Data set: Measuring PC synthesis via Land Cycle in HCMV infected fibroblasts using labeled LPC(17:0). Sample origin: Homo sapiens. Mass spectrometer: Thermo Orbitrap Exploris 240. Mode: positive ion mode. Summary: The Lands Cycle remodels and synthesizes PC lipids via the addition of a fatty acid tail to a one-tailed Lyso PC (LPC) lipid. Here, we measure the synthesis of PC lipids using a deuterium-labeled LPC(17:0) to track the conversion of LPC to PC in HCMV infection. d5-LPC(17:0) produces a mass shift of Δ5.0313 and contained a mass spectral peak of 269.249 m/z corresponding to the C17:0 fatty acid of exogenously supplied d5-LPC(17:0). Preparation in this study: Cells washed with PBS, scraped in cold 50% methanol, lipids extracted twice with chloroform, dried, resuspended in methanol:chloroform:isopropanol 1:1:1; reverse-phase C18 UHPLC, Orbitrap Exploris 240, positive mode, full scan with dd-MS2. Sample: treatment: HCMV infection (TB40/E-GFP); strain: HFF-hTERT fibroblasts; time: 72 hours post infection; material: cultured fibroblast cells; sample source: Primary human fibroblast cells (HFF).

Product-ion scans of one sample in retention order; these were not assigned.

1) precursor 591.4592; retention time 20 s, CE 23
78.8983=6 / 85.9978=7 / 171.8634=7 / 305.9334=7 / 323.9459=8 / 397.0353=8 / 504.5537=6 / 591.4586=100

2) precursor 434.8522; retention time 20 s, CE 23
76.9840=94 / 78.9051=96 / 134.0073=91 / 205.0837=100 / 327.8562=93 / 389.1646=94 / 404.2560=92 / 429.3759=85

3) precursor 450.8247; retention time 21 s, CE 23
66.0926=83 / 77.0273=71 / 88.0082=68 / 112.9734=76 / 136.0914=89 / 152.1707=100 / 163.9064=70 / 182.0412=75 / 205.0764=70 / 212.0336=89 / 214.9736=76 / 237.8769=78 / 302.0576=76 / 344.6895=88

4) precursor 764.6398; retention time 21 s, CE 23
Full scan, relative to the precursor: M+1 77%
100.9453=6 / 102.1278=12 / 106.9434=6 / 144.8864=6 / 153.9138=5 / 259.2483=6 / 315.1011=6 / 320.7384=5 / 353.2042=6 / 355.7016=7 / 443.9013=6 / 506.2225=7 / 764.6382=100

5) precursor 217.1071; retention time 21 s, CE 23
80.0115=9 / 155.0704=28 / 190.9238=10 / 217.1077=100

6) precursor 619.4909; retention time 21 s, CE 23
68.0782=9 / 120.8556=8 / 159.0835=7 / 206.2040=8 / 244.1069=8 / 286.6920=9 / 619.4892=100

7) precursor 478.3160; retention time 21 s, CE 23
88.9780=100 / 98.8651=82 / 161.9683=81 / 310.9301=88 / 418.2888=93

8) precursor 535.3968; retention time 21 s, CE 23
152.9497=10 / 211.0204=11 / 266.8061=12 / 281.0512=34 / 289.3523=11 / 299.0613=91 / 332.7611=11 / 359.0295=17 / 415.0373=50 / 503.1056=29 / 515.2462=11 / 535.3953=100

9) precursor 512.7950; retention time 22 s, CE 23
80.9761=100 / 117.5156=86 / 137.6030=78 / 143.7713=81 / 158.5405=91 / 237.4111=88 / 290.1663=89

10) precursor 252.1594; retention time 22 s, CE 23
55.9610=5 / 98.9842=6 / 105.1388=5 / 105.8881=7 / 137.9063=5 / 214.2512=6 / 252.1591=100

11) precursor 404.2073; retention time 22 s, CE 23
65.4594=68 / 82.3171=79 / 99.4149=71 / 126.6216=78 / 153.5647=69 / 164.3837=71 / 204.0003=100 / 290.3219=89

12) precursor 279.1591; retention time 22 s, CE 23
54.0360=16 / 66.0318=15 / 85.0353=14 / 118.1036=17 / 147.8587=14 / 149.0235=42 / 155.1861=17 / 236.8780=26 / 246.8622=37 / 264.8725=100
